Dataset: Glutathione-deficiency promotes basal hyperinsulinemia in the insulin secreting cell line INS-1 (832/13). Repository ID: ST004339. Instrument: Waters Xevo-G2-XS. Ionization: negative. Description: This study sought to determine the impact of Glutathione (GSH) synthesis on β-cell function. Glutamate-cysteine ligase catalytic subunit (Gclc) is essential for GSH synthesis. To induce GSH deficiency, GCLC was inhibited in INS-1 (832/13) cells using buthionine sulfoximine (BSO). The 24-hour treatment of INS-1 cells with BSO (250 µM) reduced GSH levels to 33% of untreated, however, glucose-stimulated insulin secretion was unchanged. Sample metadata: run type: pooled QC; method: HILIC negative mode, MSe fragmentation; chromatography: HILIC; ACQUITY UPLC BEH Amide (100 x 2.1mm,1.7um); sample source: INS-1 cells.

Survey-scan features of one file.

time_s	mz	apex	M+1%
352	109.040	1.4e5	5
352	481.165	7.9e4	16
354	272.086	1.1e5	-
354	230.040	9.8e4	-
356	299.096	1.3e5	-
356	322.115	9.4e4	15
358	154.060	1.5e5	6
358	358.123	9.4e4	13
359	190.071	8.7e4	7
359	308.099	8.2e4	13
360	122.072	1.6e5	6
361	423.164	1.3e5	14
363	316.116	1.9e6	7
363	302.099	5.1e5	-
363	256.096	2.1e5	7
363	428.108	1.7e5	-
363	272.086	1.4e5	8
363	171.006	1.2e5	-
363	78.957	8.5e4	-
363	361.136	7.7e4	-
364	242.079	2.3e6	13
364	280.105	1.3e6	9
364	195.051	8.4e4	7
370	179.055	3.2e5	6
370	378.149	1.4e5	-
372	214.049	4.5e6	5
372	451.086	7.9e5	7
372	688.125	1.2e5	-
372	214.315	1.1e5	-
378	568.205	1.5e5	7
378	590.241	1.1e5	-
378	567.200	8.0e4	-
379	413.169	4.6e5	-
379	416.144	2.5e5	-
379	412.165	2.4e5	-
379	353.150	2.3e5	-
379	145.061	1.6e5	-
379	389.126	1.4e5	-
379	591.247	1.3e5	-
379	415.140	1.3e5	-
379	217.082	1.3e5	-
379	352.144	1.2e5	-
379	499.216	1.1e5	-
379	399.154	8.9e4	-
380	266.087	2.4e5	-
382	237.090	1.2e5	-
382	287.090	1.0e5	-
383	146.047	4.7e6	8
383	128.034	2.4e6	4
383	445.157	1.4e6	7
383	102.055	8.6e5	3
383	315.082	3.3e5	-
383	188.057	3.2e5	6
383	170.045	1.1e5	7
383	380.059	9.0e4	13
383	563.257	8.1e4	25
384	307.115	2.4e6	-
384	187.071	1.0e6	-
384	180.086	1.0e5	-
384	174.040	9.3e4	6
387	257.077	7.6e4	-
388	132.029	2.9e6	-
388	261.071	3.7e5	-
388	88.039	2.6e5	-
388	287.049	2.2e5	-
388	294.082	1.0e5	-
388	531.240	9.8e4	21
389	562.091	1.3e5	18
389	243.061	1.2e5	-
390	387.045	1.5e5	-
393	133.014	8.3e5	3
393	115.002	2.4e5	3
394	376.102	1.7e6	8
396	352.996	7.7e4	-
398	463.173	8.0e4	16
401	308.100	1.3e6	9
401	290.089	1.6e5	10
401	146.045	1.0e5	5
413	294.082	1.7e5	10
413	412.031	8.7e4	10
414	346.056	2.9e5	9
417	463.174	2.6e5	14
418	440.132	8.8e5	17
419	424.047	1.3e5	-
420	96.960	2.8e6	-
420	540.054	1.7e6	10
420	558.065	3.0e5	13
420	174.937	2.9e5	-
420	638.021	1.2e5	-
421	194.926	4.9e5	-
421	98.956	1.4e5	-
423	402.992	1.0e6	-
423	302.534	2.8e5	4
424	606.078	9.2e6	48
424	606.318	1.6e6	-
424	300.039	1.3e6	7
424	684.051	5.1e5	-
424	606.640	3.9e5	-
424	607.655	1.8e5	-
426	238.891	2.9e6	-
426	420.995	1.6e6	7
426	480.964	1.1e5	13
427	323.027	2.0e6	7
427	647.063	1.1e6	14
427	401.004	1.3e5	-
427	382.995	8.7e4	13
428	428.025	2.5e5	10
428	424.047	2.3e5	12
428	294.082	1.4e5	10
429	300.046	1.5e5	-
430	600.310	4.0e5	23
431	238.891	3.8e6	-
431	176.934	1.9e6	0
431	414.845	7.8e5	3
431	96.965	6.0e5	-
431	613.138	6.0e5	17
431	158.924	3.6e5	-
431	236.901	2.6e5	-
431	401.013	2.3e5	-
431	194.946	2.0e5	-
431	334.880	1.6e5	-
431	316.867	1.4e5	4
431	278.948	1.4e5	-
431	260.939	1.1e5	-
431	322.043	1.0e5	-
431	388.064	9.6e4	-
431	239.173	9.1e4	-
431	298.859	8.9e4	5
431	254.911	8.8e4	5
431	174.946	7.6e4	-
432	78.957	1.3e6	-
435	402.993	6.4e5	6
435	566.123	1.5e5	20
435	268.900	9.7e4	-
436	565.047	1.1e6	-
436	325.033	7.5e4	9
438	604.056	2.7e5	14
439	291.084	3.5e6	9
439	303.082	1.8e5	-
439	140.011	1.2e5	7
439	389.049	8.7e4	11
440	351.106	1.9e5	11
443	259.020	2.1e5	-
443	322.044	8.7e4	-
444	588.075	2.1e5	15
444	606.071	1.6e5	16
444	399.923	7.6e4	-
445	426.022	5.1e6	15
445	426.229	3.8e5	14
445	354.058	1.9e5	10
445	426.402	1.1e5	-
445	408.010	8.9e4	-
447	308.097	7.6e4	13
448	168.042	8.0e5	3
448	242.079	2.6e5	-
448	294.082	2.4e5	8
448	449.150	8.9e4	16
453	261.071	9.8e5	-
453	762.362	1.5e5	29
455	173.007	8.1e4	6
456	191.018	2.3e6	5
456	111.008	3.6e5	4
458	196.975	1.6e5	-
459	402.992	2.2e6	7
459	403.198	1.1e5	-
460	890.437	9.6e4	148
463	1072.513	9.2e4	116
463	640.138	8.9e4	-
463	581.085	8.7e4	20
464	259.020	1.5e5	-
466	425.080	2.7e6	-
466	610.110	3.1e5	-
466	944.456	1.2e5	176
467	852.743	1.7e5	148
468	480.982	2.5e5	8
468	495.955	1.8e5	10
468	506.504	1.7e5	-
468	829.064	1.2e5	43
468	371.928	1.2e5	-
468	829.731	1.1e5	-
468	402.010	7.7e4	-
469	505.990	7.3e6	17
469	506.213	8.2e5	8
469	426.022	7.1e5	7
469	338.988	6.3e5	4
469	423.124	2.3e5	-
469	527.966	1.9e5	10
469	238.891	1.6e5	-
469	408.010	1.3e5	-
469	507.481	1.1e5	-
469	587.980	9.9e4	23
470	579.028	3.7e6	-
470	506.404	1.2e5	-
470	409.109	9.1e4	-
471	906.762	1.5e5	151
472	240.050	1.6e6	8
472	173.104	4.7e5	5
472	321.065	2.8e5	15
472	131.082	2.5e5	5
472	110.024	2.3e5	-
